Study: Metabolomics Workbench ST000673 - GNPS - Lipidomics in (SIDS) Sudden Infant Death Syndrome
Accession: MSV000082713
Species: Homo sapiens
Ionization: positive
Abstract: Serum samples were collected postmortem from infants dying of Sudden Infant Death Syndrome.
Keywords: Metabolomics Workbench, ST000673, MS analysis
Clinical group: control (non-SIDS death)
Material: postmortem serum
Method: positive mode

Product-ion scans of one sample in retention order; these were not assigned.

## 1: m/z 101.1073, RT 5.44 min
55.0566:4 56.0597:6 59.0637:43 60.0475:15 84.0892:5 101.1092:100

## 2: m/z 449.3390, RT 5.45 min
59.0639:100 165.0922:6 350.3380:5 431.3771:45

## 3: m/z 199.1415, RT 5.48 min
54.9893:13 55.0553:19 57.9369:25 72.0458:7 74.0282:5 74.0979:11 74.1030:5 84.0832:8 88.1135:5 97.9904:14 98.0561:11 98.9620:16 98.9766:92 99.0088:6 100.0769:23 115.0258:9 115.0478:23 116.9470:44 139.0880:7 139.9991:20 156.0783:7 157.0934:34 157.1239:7 157.9731:62 158.0139:43 180.9728:35 181.1262:12 199.1422:100

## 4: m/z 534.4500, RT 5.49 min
88.1135:81 414.8742:3 427.0947:4 439.1199:4 451.2116:5 534.4498:100

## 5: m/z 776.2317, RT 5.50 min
73.0478:1 184.0722:7 223.0596:5 267.0038:5 281.0517:14 297.0836:6 341.0172:13 355.0686:27 371.1020:33 429.0850:14 429.1119:4 445.1245:21 503.0972:5 503.1164:8 519.1360:4 593.4535:5 616.1448:2 616.1763:4 617.1842:12 716.2659:6 716.4472:2 717.4377:8 723.5406:2 725.1646:3 741.1925:10 741.2193:3 776.2247:100

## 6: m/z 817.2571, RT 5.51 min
59.0619:10 179.1042:35 203.1456:5 219.1766:91 346.1840:10 414.1665:6 424.2221:4 470.2316:20 526.2872:16 530.2611:8 536.3579:6 632.3254:5 688.3992:10 699.5420:19 700.5297:5 744.4451:5 782.5486:18 800.4953:25 800.5299:56 817.2552:100

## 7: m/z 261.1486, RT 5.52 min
98.9765:100 99.9774:44 140.0012:26 140.0081:4 141.0103:9 142.0329:9 158.9944:25 159.0375:14 160.0014:44 160.0328:14 201.0217:21 201.0607:15 226.1875:11

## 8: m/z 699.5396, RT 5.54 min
494.4958:3 516.4739:19 640.4636:42 699.5374:100

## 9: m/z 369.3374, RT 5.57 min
57.0722:3 71.0893:5 84.0780:1 85.0674:16 85.1013:2 88.1160:5 155.0831:2 197.1290:8 267.2677:26 268.1288:9 310.1865:15 311.1879:5 324.3234:22 351.1947:3 351.3217:3 369.3350:100

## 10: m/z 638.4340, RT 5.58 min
88.1130:22 271.2087:1 335.1804:1 453.1187:2 509.1860:8 565.2432:5 621.3071:33 638.4301:100

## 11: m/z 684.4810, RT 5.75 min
119.0864:19 643.2933:17 667.4541:100 684.4805:51

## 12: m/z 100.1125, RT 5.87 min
55.0569:100 83.0873:63 100.1139:82

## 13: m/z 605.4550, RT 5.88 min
59.0647:19 445.3669:5 523.3695:12 605.4629:100

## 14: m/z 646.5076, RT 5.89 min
100.1094:2 100.1188:3 134.0847:5 135.0868:5 257.2070:9 390.2781:2 445.3713:5 646.5084:100

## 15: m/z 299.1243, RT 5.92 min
57.0722:10 130.9382:93 153.0128:12 187.0013:100 243.0635:31 257.1655:6 257.9695:6 281.1596:8

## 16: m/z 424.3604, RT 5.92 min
89.0616:14 133.0850:16 177.1075:5 177.1197:6 239.1486:100 407.3321:52 424.3610:87

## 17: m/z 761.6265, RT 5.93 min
184.0728:23 703.5739:100 761.6236:21

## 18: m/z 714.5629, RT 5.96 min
184.0730:25 542.4882:14 573.4853:100 599.4996:5 666.4785:28 703.5705:74 704.5799:11

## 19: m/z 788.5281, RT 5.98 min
184.0725:4 361.2728:3 603.5331:68 647.5021:42 788.5314:100

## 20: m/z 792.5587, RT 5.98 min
184.0725:17 370.3545:3 603.5317:81 775.5589:6 792.5538:100

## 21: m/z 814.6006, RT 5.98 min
184.0728:18 341.3006:4 342.3060:5 627.5335:11 628.5368:18 629.5413:100 756.5532:96

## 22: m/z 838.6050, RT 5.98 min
652.5411:5 653.5476:100 780.5512:36

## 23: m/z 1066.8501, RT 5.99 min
184.0744:9 543.5002:2 666.4703:5 667.4904:3 703.5715:30 704.5766:26 705.5616:3 705.6057:4 715.5597:1 725.5532:20 726.5558:19 727.5567:10 806.5757:2 1066.8390:100

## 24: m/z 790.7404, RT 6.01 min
184.0725:24 369.3508:100 404.3881:36 603.5342:4 604.5347:7 605.5416:29 607.4667:11 649.5110:12 703.5728:44 731.4611:11

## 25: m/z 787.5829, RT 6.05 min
184.0724:11 185.0764:2 186.0777:1 602.5281:1 646.4903:5 668.4901:1 726.5501:1 727.5037:1 727.5618:8 728.4940:1 729.5840:1 735.5088:1 744.4719:2 769.5496:1 770.0510:1 776.5698:1 783.5612:1 787.5932:100

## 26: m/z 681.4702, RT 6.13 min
119.0865:27 133.0671:2 496.2881:2 561.3624:3 621.2988:6 664.4560:10 681.4705:100

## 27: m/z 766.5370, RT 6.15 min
146.9819:2 184.0724:3 523.4693:1 545.4504:1 561.4861:2 577.5097:1 580.5321:1 581.5442:3 583.4683:7 621.4796:2 623.5110:1 625.5128:6 669.4401:1 706.5325:1 707.4615:10 707.5413:3 708.5460:14 727.5670:1 728.5184:12 729.5115:1 735.5161:1 745.4778:2 751.5658:1 766.5363:100

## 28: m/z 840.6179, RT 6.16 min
184.0729:10 655.5589:17 782.5701:100 840.6090:32

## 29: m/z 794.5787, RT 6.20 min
184.0730:15 339.2883:4 341.3054:4 605.5529:1 623.5080:1 706.5498:2 707.5419:11 741.5413:9 759.5505:2 764.5151:1 777.5625:3 782.5639:1 794.5673:100

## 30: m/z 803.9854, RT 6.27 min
124.9998:9 146.9756:5 184.0732:100 185.0796:26 478.3442:8 621.4883:45 717.5917:10 745.4774:61 782.5460:21 782.5756:45 783.5314:5 783.5722:90 784.5681:49 784.6092:5 801.9663:5 803.9880:35

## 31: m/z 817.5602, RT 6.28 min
184.0733:38 632.5613:5 645.4830:13 676.5367:5 717.5884:6 759.5742:10 769.4753:16 806.5668:100 807.5704:19 808.5822:5

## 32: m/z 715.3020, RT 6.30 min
184.0701:29 184.0817:5 574.4895:100 600.5022:62 600.5263:9 616.1654:14 697.5196:5

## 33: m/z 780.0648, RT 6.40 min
146.9809:7 184.0725:59 185.0751:8 575.5037:14 597.4828:59 721.4773:80 758.5667:64 759.5692:100 760.5720:52

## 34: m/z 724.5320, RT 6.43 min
335.2565:9 337.2735:29 361.2743:1 388.2603:17 390.2687:3 460.2810:4 575.5093:8 583.5051:16 724.5257:100

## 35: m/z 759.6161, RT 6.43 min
86.0980:4 124.9999:11 184.0720:100 184.9604:5 185.0745:46 497.3437:4 757.1430:17

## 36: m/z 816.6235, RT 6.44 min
184.0724:13 631.5635:8 758.5675:100 816.6128:21

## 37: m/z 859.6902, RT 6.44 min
184.0728:29 758.5657:100 759.5694:20 760.5761:6

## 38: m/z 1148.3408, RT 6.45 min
184.0728:5 597.4861:5 721.4897:5 758.5658:83 759.5672:8 780.5474:100 781.5508:10 1148.3358:28

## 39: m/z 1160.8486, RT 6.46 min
184.0717:10 597.4938:4 621.4788:3 721.4738:4 722.4861:5 745.4817:3 758.5685:70 759.5671:32 780.5507:73 781.5518:40 782.5638:36 783.5649:16 784.5742:4 804.5446:32 805.5440:17 806.5728:7 1160.8333:100

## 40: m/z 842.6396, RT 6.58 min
184.0730:12 784.5831:100 842.6351:23

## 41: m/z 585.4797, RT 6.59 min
59.0647:31 508.3282:3 526.3517:4 585.4816:100

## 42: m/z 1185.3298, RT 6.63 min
184.0720:6 721.4838:7 747.4873:8 753.5775:6 753.6042:6 758.5617:8 758.5886:4 759.5679:6 766.5797:15 780.5415:52 781.5328:7 784.5836:19 785.5833:12 785.6104:8 804.5557:4 806.5581:100 807.5757:22 832.5742:8

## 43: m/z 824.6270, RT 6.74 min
184.0732:14 766.5729:100 824.6158:46

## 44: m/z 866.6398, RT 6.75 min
184.0731:12 735.5823:6 808.5855:100 866.6508:12

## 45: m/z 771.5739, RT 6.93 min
184.0733:100 185.0770:16 599.4991:6 630.5456:16 723.4932:11 760.5849:69 761.5895:5

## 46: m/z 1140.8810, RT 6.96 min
184.0742:10 735.5735:5 760.5895:100 761.5864:67 762.5864:9 810.5928:6

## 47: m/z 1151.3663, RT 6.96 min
184.0715:10 577.5142:6 599.4955:6 734.5629:6 760.5858:100 761.5923:21 781.5787:5 782.5615:62 782.5898:8 783.5648:8 810.6038:14 1151.3542:38

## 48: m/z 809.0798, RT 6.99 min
184.0731:100 625.5132:9 626.5186:5 749.5129:10 750.5135:9 786.5969:12 787.6033:6 788.6114:9 789.6026:7

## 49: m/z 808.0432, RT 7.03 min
184.0729:56 185.0764:6 603.5378:6 625.5150:20 749.5096:24 786.5991:63 787.6011:100 788.6043:44

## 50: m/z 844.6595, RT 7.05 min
184.0730:12 786.6004:100

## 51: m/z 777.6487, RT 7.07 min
184.0727:32 185.0775:2 362.2761:2 385.2741:1 387.2884:12 388.2922:15 390.2759:9 391.2790:9 417.2983:1 603.5381:7 636.5467:11 719.5687:2 719.5977:2 745.6250:1 766.5395:4 767.5353:6 768.5381:5 777.6417:100
